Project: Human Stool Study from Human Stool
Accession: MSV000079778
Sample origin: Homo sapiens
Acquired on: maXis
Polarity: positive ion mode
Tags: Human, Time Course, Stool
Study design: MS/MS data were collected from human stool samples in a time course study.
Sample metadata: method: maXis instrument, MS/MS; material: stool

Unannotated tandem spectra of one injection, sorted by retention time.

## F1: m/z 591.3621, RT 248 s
287.0567 999
120.0826 393
589.2952 301
163.0691 299
199.1810 262
164.0643 259
164.0813 255
159.1193 253
252.0791 243
292.1569 225
177.1129 222
130.0629 220
213.1573 220
247.1029 220

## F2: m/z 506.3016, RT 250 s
185.1653 999
166.0869 867
270.1825 568
213.1598 497
171.1135 315
120.0808 280
242.1509 183
294.1459 146
186.1725 128
237.1255 126
219.1518 100
271.1870 100
129.0661 98
342.1345 94

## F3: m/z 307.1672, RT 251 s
261.1044 999
164.0712 823
136.0762 736
138.0919 557
123.0458 229
262.1059 227
180.1034 224
166.0844 163
137.0787 156
126.0915 145
165.0758 120
152.0712 105
123.0691 99
124.0796 97

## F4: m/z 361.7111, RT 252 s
129.1028 999
173.1296 944
120.0819 440
209.0932 322
226.1207 307
244.1313 251
184.1101 195
128.1080 167
279.1692 123
227.1025 107
304.1667 106
180.1045 101
126.0914 89
186.1254 80

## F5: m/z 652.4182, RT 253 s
133.0871 999
177.1135 951
182.0828 393
164.0719 267
635.3883 244
652.4153 138
221.1407 132
175.0971 126
131.0710 87
309.1912 81
307.1707 80
636.4011 77
129.1040 66
485.3022 63

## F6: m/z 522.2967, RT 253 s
182.0818 999
136.0757 782
184.0900 770
476.2684 521
173.1325 519
166.0857 482
120.0821 469
164.0726 464
129.1046 462
293.1891 405
167.0855 368
180.1033 368
201.1228 368
417.1924 325

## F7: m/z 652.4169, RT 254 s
133.0863 999
180.1040 712
347.1612 624
182.0840 517
136.0788 435
177.1136 400
164.0731 347
635.3882 325
331.1245 281
476.1741 272
229.1161 269
165.0756 263
178.1178 261
110.0721 237

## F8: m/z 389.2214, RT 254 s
188.0717 999
157.1341 278
146.0613 248
205.0984 164
159.0915 143
189.0746 109
132.0813 52
144.0811 47
158.1371 43

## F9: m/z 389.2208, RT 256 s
188.0717 999
157.1342 267
146.0608 199
159.0919 184
205.0980 151
205.1323 102
189.0777 96
180.1031 93
178.0864 91
144.0826 80
206.0838 71
132.0825 61
170.0622 51
389.2179 46

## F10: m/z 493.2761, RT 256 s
475.2628 999
476.2716 281
414.2490 215
185.1662 192
368.2594 160
180.1050 159
120.0818 146
243.1318 139
199.1081 129
458.2514 121
129.1047 116
493.2687 113
159.0951 112
136.0760 111

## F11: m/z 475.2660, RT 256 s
475.2639 999
228.1023 566
180.1004 416
229.1064 393
120.0828 362
458.2283 315
215.1388 292
473.2467 278
414.2484 240
163.0413 232
173.0932 227
330.1554 226
101.0785 212
415.2470 212

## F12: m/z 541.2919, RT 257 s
223.1549 999
169.0970 990
141.1023 790
251.1499 790
286.1764 785
180.1039 686
298.1424 560
120.0810 517
110.0724 483
231.1162 462
178.1333 291
129.1030 274
217.1346 256
528.2473 256

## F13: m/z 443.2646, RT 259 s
197.1042 999
244.0939 735
102.0564 559
115.0518 515
310.1876 426
187.0701 365
173.0936 345
141.0674 338
130.0482 317
245.1903 300
327.2111 297
155.0826 295
319.1389 290
129.1016 283

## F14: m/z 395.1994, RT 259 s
271.1216 999
272.1270 313
226.1241 132
212.1074 120
120.0820 80
273.1319 70
213.1110 58
227.1260 56
124.0761 49
395.1978 40

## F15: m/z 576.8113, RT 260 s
209.1041 999
322.1879 816
169.0973 774
286.1782 691
141.1028 415
120.0824 324
298.1422 236
181.1078 230
192.0783 177
166.0629 145
189.1253 141
323.1918 138
210.1097 136
110.0714 135

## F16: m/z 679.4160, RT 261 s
343.1655 999
133.0851 390
347.1877 350
156.0756 296
344.1727 291
196.0972 232
376.1496 201
393.2462 199
203.1383 194
351.1522 194
324.1017 189
177.1122 188
303.1703 186
561.2189 186

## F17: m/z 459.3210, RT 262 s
199.1822 999
233.1489 963
180.1018 721
227.1775 697
215.1398 571
132.1019 537
189.0858 512
187.1438 510
201.1174 416
328.2290 398
130.0698 343
144.0828 340
136.0771 292
197.1273 279

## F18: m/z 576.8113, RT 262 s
120.0824 999
209.0989 721
180.1021 700
322.1917 635
286.1792 608
268.1462 560
169.0983 524
192.0774 493
166.0846 402
210.1088 362
261.1237 362
201.1268 355
110.0705 348
136.0788 323

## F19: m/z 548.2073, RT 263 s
136.0764 999
269.1304 790
315.1346 593
180.1026 589
357.1470 403
311.1413 362
385.1420 342
461.1740 240
270.1324 196
298.1120 178
316.1365 158
358.1509 147
218.0851 143
293.1119 130

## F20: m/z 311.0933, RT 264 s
247.0778 999
248.0798 462
237.0929 253
265.0889 241
107.0489 221
253.0863 208
219.0818 204
211.0742 146
207.0774 136
201.0694 135
277.0857 128
249.0952 125
121.0292 117
237.1546 114

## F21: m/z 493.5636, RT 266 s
110.0727 999
120.0831 806
237.1227 767
235.1159 589
136.0772 578
201.1236 484
192.1036 405
166.0623 396
284.1454 376
255.1485 346
400.1647 344
197.1021 328
111.0783 300
130.0490 299

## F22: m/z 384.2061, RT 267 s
180.1062 999
189.0551 935
196.0879 836
201.1222 825
260.1361 813
283.1365 813
382.2008 784
239.0806 778
381.7047 749
185.0747 737
190.0910 720
205.0492 703
280.0999 679
327.0810 679

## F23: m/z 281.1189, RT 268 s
107.0506 999
161.0597 838
133.0654 456
145.0658 368
120.0823 340
263.1082 282
187.0740 247
239.1090 226
281.1171 215
162.0609 185
180.1043 142
149.0248 140
166.0833 127
103.0565 123

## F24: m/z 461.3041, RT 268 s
166.0871 999
461.3049 829
180.1057 355
274.0923 333
415.2997 301
167.0910 217
397.2861 210
332.2261 189
120.0827 187
416.2979 185
164.0719 145
346.2398 121
235.1395 120
443.3005 119

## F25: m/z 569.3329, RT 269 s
339.1708 999
183.1121 538
180.1014 367
136.0759 339
340.1734 313
211.1063 298
101.0727 285
311.1731 259
197.1256 224
264.1058 212
181.0499 206
159.0917 199
166.0826 182
195.1136 182

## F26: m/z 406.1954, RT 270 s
136.0768 999
120.0801 887
237.1253 876
110.0721 572
303.1458 572
235.1212 509
180.1032 428
166.0622 329
174.0943 322
206.0785 304
162.0975 294
176.1032 259
119.0482 228
138.0675 223

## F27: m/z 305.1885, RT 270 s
180.1026 999
124.0759 195
245.1657 152
181.1044 147
138.0910 141
120.0811 130
108.0825 102
134.0991 86
166.0869 82
136.0779 67
245.0867 64
177.0516 61
130.0691 60
247.1722 60

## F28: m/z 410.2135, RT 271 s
120.0820 999
147.0397 962
138.0339 786
224.1759 734
180.1030 702
288.1235 658
205.0177 640
263.1390 570
160.0467 513
130.0669 510
166.0853 487
206.0991 468
251.1211 424
159.0860 388

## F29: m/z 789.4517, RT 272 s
789.4522 999
182.0785 19
177.1117 12
180.1031 11
213.1258 9
168.0988 8
110.0712 8
199.0703 8
164.0743 8
201.0905 7
350.1054 7
786.4507 6
422.1555 6
501.1694 6

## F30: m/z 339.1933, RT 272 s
164.0716 999
136.0765 485
182.0814 221
165.0744 87
137.0798 43
124.0765 32

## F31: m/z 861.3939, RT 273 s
861.3961 999
159.0928 385
136.0765 340
141.0994 107
160.0939 105
130.0684 103
325.1665 99
120.0820 97
132.0820 87
115.0891 82
843.6208 78
191.1196 77
217.1139 77
360.1785 74

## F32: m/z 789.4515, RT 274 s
789.4530 999
182.0822 125
305.1899 103
181.0557 85
180.1013 79
276.1136 75
452.1458 73
155.0696 72
787.2866 72
120.0816 71
237.1258 67
240.1008 65
245.1078 65
130.0694 63

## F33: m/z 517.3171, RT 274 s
225.1350 999
110.0726 476
162.1009 295
517.3195 200
215.1053 145
390.2129 145
226.1381 141
180.1042 137
329.1487 124
230.0850 123
201.1254 119
159.0946 118
120.0867 115
258.1099 115

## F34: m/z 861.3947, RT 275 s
861.3929 999
120.0822 439
159.0924 430
136.0764 280
504.2834 277
130.0665 214
857.1418 131
132.0818 127
160.0944 123
626.3608 120
268.1663 117
141.1016 104
854.9138 95
505.2849 91

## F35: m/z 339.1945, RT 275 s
164.0713 999
136.0766 435
182.0809 196
165.0748 119
126.0937 47
183.0849 36
122.0624 30

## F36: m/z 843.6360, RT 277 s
843.6399 999
159.0915 396
136.0773 300
130.0644 247
120.0812 243
832.1450 146
141.1019 116
839.3975 116
132.0811 110
160.0960 104
839.8648 90
839.1377 87
170.0628 84
837.1320 83

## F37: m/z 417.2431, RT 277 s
133.0872 999
144.0789 797
180.1028 602
177.1132 599
134.0885 210
143.1220 198
159.0920 196
126.0948 185
200.1494 172
166.0880 169
217.1032 169
131.0695 157
159.1178 157
201.1423 150

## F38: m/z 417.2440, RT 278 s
133.0874 999
180.1021 831
177.1141 552
159.0900 427
120.0833 264
130.0674 263
137.0648 232
144.0778 220
359.1030 219
255.1482 212
132.0831 205
212.1130 200
272.1395 200
242.1124 196

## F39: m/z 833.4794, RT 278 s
833.4810 999
305.1940 45
458.1558 31
831.3876 24
168.1057 23
831.3376 23
180.1055 21
299.1713 21
381.1326 21
482.1872 20
120.0833 20
133.0869 19
599.2526 19
308.1423 18

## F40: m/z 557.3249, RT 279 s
201.1253 999
183.1147 572
244.0951 360
458.3134 240
180.1054 212
102.0569 190
156.1029 186
211.1079 180
310.1928 160
115.0515 160
229.1182 142
187.0739 139
268.1314 129
138.0915 114

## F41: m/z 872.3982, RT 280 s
872.3939 999
159.0924 586
136.0774 568
180.1045 406
130.0653 302
120.0812 299
182.0849 279
187.1075 270
164.0711 222
168.1019 217
305.1918 206
843.3940 189
223.1530 181
362.1773 177

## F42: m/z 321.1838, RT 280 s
180.1029 999
108.0828 749
168.1038 426
138.0915 199
166.0883 164
124.0764 128
156.1030 128
162.0906 127
245.1661 124
181.1080 121
136.0756 120
120.0834 118
150.0937 110
196.0972 86

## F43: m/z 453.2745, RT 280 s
180.1038 999
328.1402 206
272.0904 202
182.1223 198
181.1043 190
164.0730 188
120.0804 183
308.1224 182
136.0771 180
450.7503 178
337.1974 173
354.2108 172
453.2737 169
118.0928 163

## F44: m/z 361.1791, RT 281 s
361.1769 999
204.0644 973
148.0743 183
359.1577 153
130.0652 145
136.0754 105
120.0855 104
166.0660 104
221.0898 104
310.1500 104
256.0571 100
158.0676 99
135.0443 98
126.0929 91

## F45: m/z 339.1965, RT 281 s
164.0729 999
136.0775 439
182.0840 249
165.0752 128
137.0819 61

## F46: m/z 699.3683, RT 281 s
361.1793 999
136.0782 404
130.0671 341
120.0817 326
159.0918 298
180.1037 286
362.1801 277
204.0653 187
181.0506 151
197.1056 118
214.1339 107
359.1089 101
305.1860 97
297.1694 87

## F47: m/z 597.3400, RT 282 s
597.3442 999
472.2473 572
180.1065 521
470.2714 456
345.1845 406
344.1799 335
473.2558 251
120.0821 179
343.1741 178
163.0418 162
346.1895 152
595.3044 138
471.2754 131
559.1949 126

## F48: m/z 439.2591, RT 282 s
133.0874 999
177.1141 654
180.1046 454
144.0793 346
243.1242 269
221.1392 268
102.0693 259
120.0815 237
375.2079 228
124.0809 194
134.0917 181
164.0751 156
131.0724 140
317.1540 140

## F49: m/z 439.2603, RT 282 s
133.0878 999
177.1145 714
180.1039 712
120.0828 295
166.0919 243
156.0774 193
110.0723 173
287.1489 169
261.1335 166
378.1024 163
169.0768 160
102.0690 155
157.0798 153
168.1049 153

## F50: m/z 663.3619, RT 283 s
302.1544 999
303.1571 227
136.0775 173
199.1468 167
465.2207 151
171.1515 136
205.0996 82
261.1275 58
233.1308 57
188.0728 56
466.2258 46
304.1571 32

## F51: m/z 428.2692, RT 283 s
180.1047 999
191.0602 420
133.0879 300
126.0952 235
181.1055 222
102.0708 188
168.1077 182
134.0975 177
173.0515 176
271.1209 163
130.0876 145
209.0707 145
270.1068 143
293.1208 141

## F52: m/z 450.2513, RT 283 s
450.2520 999
180.1036 917
168.1047 371
145.1362 275
447.2357 216
309.0961 206
166.0874 195
126.0959 175
133.0895 171
164.0724 169
290.1040 165
136.0780 165
138.0935 164
132.0110 161

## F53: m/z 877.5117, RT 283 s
877.5122 999
180.1063 122
305.1892 92
182.0816 84
355.1652 84
120.0825 78
226.1170 75
247.1411 73
525.2178 68
636.2624 62
749.3533 61
462.1883 58
618.2498 56
263.1076 56

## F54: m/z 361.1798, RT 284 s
204.0656 999
361.1802 995
148.0741 206
180.1028 186
205.0669 177
126.0949 157
203.0678 136
124.0793 111
329.1559 110
138.0924 103
160.0836 102
164.0802 102
221.0971 100
204.1398 99

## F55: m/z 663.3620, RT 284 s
302.1556 999
465.2206 237
136.0782 236
303.1561 226
199.1464 214
171.1514 152
205.1023 138
182.0848 135
180.1069 104
188.0735 86
164.0714 83
361.1809 68
233.1333 62
231.1736 62

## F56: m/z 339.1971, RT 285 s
164.0733 999
136.0781 474
182.0839 193
165.0768 117
137.0812 40

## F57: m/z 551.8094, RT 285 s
180.1054 999
187.1115 800
199.1116 640
445.2588 531
120.0843 524
136.0760 504
444.7585 482
215.1081 457
287.1571 431
341.1513 408
227.1062 403
234.1251 379
547.2688 339
548.3567 297

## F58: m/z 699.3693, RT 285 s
361.1790 999
362.1818 156
204.0652 139
136.0767 123
180.1041 122
120.0821 90
182.0826 86
159.0949 85
363.1892 44
130.0635 44
305.1901 37
293.1948 36
191.1224 35
181.1055 35

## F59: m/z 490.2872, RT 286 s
173.1317 999
205.1230 353
129.1047 336
244.1327 318
159.1152 217
226.1236 205
120.0836 198
201.1269 179
118.0864 172
180.1055 172
391.2052 159
373.1940 119
261.1670 98
233.1672 96

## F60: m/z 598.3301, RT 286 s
136.0779 999
171.1518 883
472.2513 796
345.1893 544
199.1479 537
470.2740 449
417.7260 433
551.3015 305
159.0957 291
180.1070 265
256.1477 257
284.1429 209
473.2560 197
418.2246 164
